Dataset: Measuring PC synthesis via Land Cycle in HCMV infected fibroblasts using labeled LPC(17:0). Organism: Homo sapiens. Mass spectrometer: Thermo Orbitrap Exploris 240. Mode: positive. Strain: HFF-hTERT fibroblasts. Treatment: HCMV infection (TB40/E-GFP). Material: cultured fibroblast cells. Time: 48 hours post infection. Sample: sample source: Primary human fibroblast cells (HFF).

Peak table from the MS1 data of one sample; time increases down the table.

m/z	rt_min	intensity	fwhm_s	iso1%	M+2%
535.1525	16.99	7.6e4	350	-	-
683.3191	17.08	1.3e5	244	-	-
428.1761	17.08	1.0e5	232	-	-
491.2310	17.08	5.3e4	26	-	-
754.6921	17.23	2.7e5	276	-	-
424.2175	17.23	1.4e5	459	-	-
662.6081	17.23	7.7e4	95	-	-
810.7547	17.23	7.1e4	38	-	-
401.1839	17.24	8.4e4	350	-	-
454.2280	17.24	5.3e4	59	-	-
423.2139	17.27	4.6e5	562	-	-
684.6136	17.27	2.4e5	107	-	-
783.7269	17.27	9.9e4	14	-	-
563.4130	17.27	8.5e4	52	-	-
405.2103	17.27	7.7e4	267	-	-
970.8790	17.27	5.2e4	52	-	-
574.3163	17.28	5.5e4	21	-	-
551.3557	17.32	7.5e4	57	-	-
443.2985	17.32	6.3e4	4	-	-
596.3582	17.32	6.0e4	57	-	-
251.1642	17.33	9.9e4	431	-	-
573.4919	17.33	5.1e4	8	-	-
483.2717	17.34	3.3e5	436	-	-
490.2281	17.34	2.0e5	429	-	-
521.4393	17.34	8.7e4	69	-	-
417.1439	17.34	7.2e4	169	-	-
548.3945	17.34	5.3e4	12	-	-
419.2432	17.35	1.4e5	405	-	-
642.3426	17.40	5.8e4	21	-	-
445.2695	17.41	5.5e4	13	-	-
353.2663	17.42	5.7e4	26	-	-
573.4401	17.45	5.5e4	110	-	-
398.3629	17.46	2.3e5	437	-	-
755.6955	17.46	1.5e5	153	30	-
341.2687	17.46	8.0e4	42	-	-
472.2174	17.46	6.8e4	260	-	-
443.2309	17.46	5.6e4	180	-	-
720.4107	17.46	5.2e4	35	-	-
481.4250	17.47	7.7e4	12	31	-
381.1674	17.48	6.6e5	466	-	-
427.1727	17.48	3.4e5	403	-	-
526.3163	17.48	1.9e5	412	-	-
457.1364	17.49	1.1e5	164	-	-
570.4575	17.49	5.4e4	55	-	-
453.2248	17.50	1.8e5	437	-	-
448.2694	17.50	1.2e5	411	-	-
359.2048	17.51	1.9e5	695	-	-
214.2165	17.51	7.1e4	159	-	-
602.4474	17.54	7.1e4	105	-	-
392.2878	17.55	6.4e5	860	-	-
478.3164	17.55	5.7e5	489	-	-
442.2282	17.55	3.2e5	446	-	-
672.6046	17.55	1.7e5	152	-	-
629.5546	17.55	1.7e5	234	-	-
484.3844	17.55	1.4e5	413	-	-
685.6163	17.55	9.9e4	11	-	-
665.3083	17.68	6.5e4	138	-	-
335.2792	17.68	6.2e4	64	-	-
499.1834	17.68	6.0e4	49	-	-
611.4135	17.70	7.2e4	8	-	-
441.1889	17.70	5.6e4	134	-	-
935.8825	17.73	5.7e4	4	-	-
713.6483	17.83	6.5e4	20	-	-
503.4136	17.83	5.2e4	64	-	-
520.3632	17.84	5.1e5	398	-	-
628.5511	17.84	4.2e5	125	-	-
656.5824	17.84	3.5e5	182	-	-
600.5199	17.84	3.2e5	170	-	-
562.4103	17.84	2.5e5	252	-	-
377.2153	17.84	2.1e5	551	-	-
464.3733	17.84	1.4e5	238	-	-
506.4205	17.84	8.0e4	18	29	-
377.1961	17.85	9.1e4	296	-	-
532.3633	17.85	6.7e4	38	43	-
569.3667	17.94	1.8e5	367	-	-
484.1554	17.95	1.4e5	173	-	-
209.1172	17.96	4.4e5	623	-	-
479.3198	17.96	1.9e5	413	-	-
644.5733	17.96	1.7e5	302	-	-
657.5856	17.96	1.5e5	102	-	-
419.2620	17.96	1.4e5	396	-	-
503.3561	17.96	1.3e5	157	-	-
700.6354	17.97	1.1e5	115	-	-
725.3661	17.97	1.0e5	209	-	-
393.2907	17.97	9.5e4	194	-	-
470.3687	17.97	7.1e4	8	-	-
565.5668	17.97	5.6e4	9	-	-
422.2174	17.98	2.0e5	480	-	-
521.3667	17.98	1.7e5	354	-	-
568.3633	18.00	4.5e5	406	-	-
516.3320	18.00	1.0e5	65	-	-
396.3320	18.00	8.2e4	35	-	-
225.1961	18.00	7.2e4	369	-	-
412.1885	18.00	5.7e4	26	-	-
484.2691	18.01	4.7e5	607	-	-
502.3527	18.01	4.0e5	377	-	-
460.3058	18.01	2.8e5	360	-	-
488.3007	18.01	1.4e5	233	-	-
610.4102	18.01	1.3e5	226	-	-
712.6451	18.01	1.3e5	178	-	-
548.3583	18.01	1.1e5	90	-	-
274.2740	18.01	1.0e5	439	-	-
358.3681	18.01	1.0e5	373	-	-
454.3740	18.01	9.7e4	260	-	-
506.3475	18.01	9.2e4	73	-	-
488.3370	18.01	9.1e4	317	-	-
527.3196	18.01	7.9e4	153	-	-
658.4102	18.01	6.1e4	19	-	-
576.4175	18.06	6.4e4	12	-	-
451.3614	18.08	8.7e4	25	-	-
684.3225	18.11	6.4e4	79	-	-
678.3638	18.20	5.9e4	163	-	-
409.1622	18.24	1.7e5	453	-	-
413.1932	18.25	5.4e4	13	-	-
382.1708	18.28	1.6e5	391	-	-
526.2024	18.28	6.9e4	143	-	-
450.3578	18.44	2.7e5	454	-	-
440.3583	18.44	1.0e5	388	-	-
396.2287	18.49	5.2e4	18	-	-
751.5622	18.52	6.6e4	7	-	-
490.3164	18.65	5.4e4	29	-	-
542.4262	18.66	1.4e5	421	-	-
554.3477	18.66	8.3e4	137	-	-
431.2428	18.71	6.1e4	61	-	-
366.3731	18.73	7.2e4	357	-	-
357.3184	19.24	7.3e4	244	-	-
469.2196	19.31	1.7e5	461	-	-
464.2643	19.34	1.5e5	525	-	-
498.3999	19.34	1.3e5	382	-	-
660.4892	19.34	9.7e4	67	-	-
587.4558	19.34	5.3e4	14	-	-
472.4359	19.34	5.2e4	5	-	-
258.2702	19.35	5.9e4	8	-	-
415.2115	19.36	5.2e4	62	-	-
470.2231	19.57	5.6e4	111	-	-
381.2977	19.58	8.1e4	137	-	-
512.2640	19.69	6.7e4	32	-	-
507.3653	19.88	7.5e4	29	-	-
616.4631	19.97	1.4e5	431	-	-
212.2009	19.98	8.8e4	234	-	-
461.3093	20.01	8.0e4	76	-	-
209.2012	20.10	7.8e4	280	-	-
200.2009	20.10	5.1e4	52	-	-
535.3969	20.15	2.6e5	577	-	-
591.4595	20.16	3.6e5	553	-	-
471.2141	20.16	1.9e5	495	-	-
479.3925	20.17	2.4e5	91	17	-
601.5231	20.17	1.4e5	25	-	-
558.4221	20.17	8.5e4	121	33	-
414.2701	20.37	2.0e5	580	-	-
586.4526	20.37	1.4e5	408	-	-
981.8674	20.37	8.9e4	11	-	-
399.3664	20.37	8.5e4	101	-	-
467.1651	20.51	1.1e5	348	-	-
441.2975	20.62	9.8e4	237	-	-
726.3698	20.65	5.3e4	8	-	-
703.5849	20.65	5.2e4	55	-	-
619.4908	20.77	2.5e5	571	-	-
563.4285	20.78	4.0e5	574	40	-
478.3891	21.02	6.7e5	337	-	-
520.4359	21.02	2.4e5	353	-	-
572.4885	21.02	1.5e5	6	-	-
442.2947	21.02	1.4e5	120	-	-
750.5587	21.02	9.9e4	11	-	-
548.3948	21.02	6.9e4	4	-	-
962.9086	21.02	6.7e4	4	53	-
988.9226	21.02	6.3e4	4	52	-
934.8777	21.02	5.9e4	4	-	-
572.4369	21.03	1.5e5	366	-	-
630.5578	21.15	5.3e4	20	-	-
310.0087	21.24	8.4e4	108	-	-
413.2663	21.25	7.0e5	584	-	-
617.4666	21.44	6.0e4	28	-	-
646.4736	21.53	5.6e4	34	-	-
306.2769	21.54	7.7e4	72	-	-
536.4002	21.60	1.1e5	469	-	-
532.2751	21.60	5.6e4	34	-	-
513.8426	21.60	5.3e4	26	-	-
420.3448	21.68	6.1e4	233	-	-
528.4107	21.72	1.6e5	493	-	-
506.4204	21.72	9.0e4	9	27	-
474.0711	21.76	1.1e5	203	-	-
760.5853	21.82	3.2e5	2	-	-
786.6013	21.82	1.5e5	2	-	-
732.5537	21.82	1.3e5	2	-	-
435.3218	21.82	8.2e4	13	-	-
718.5318	21.82	6.8e4	13	40	-
295.9566	21.83	1.3e5	47	-	-
674.5051	21.83	8.1e4	322	-	-
446.2902	21.84	6.8e4	10	-	-
476.3068	21.84	6.2e4	4	-	-
520.3331	21.85	1.0e5	4	-	-
594.1609	21.86	5.2e4	5	-	-
608.3854	21.87	6.0e4	6	-	-
564.3589	21.88	9.8e4	6	-	-
397.1414	21.88	6.4e4	20	22	-
415.1519	21.88	6.0e4	17	-	-
445.2334	21.89	1.8e5	6	29	-
429.2404	21.89	5.9e4	18	-	-
505.1989	21.89	5.6e4	14	-	-
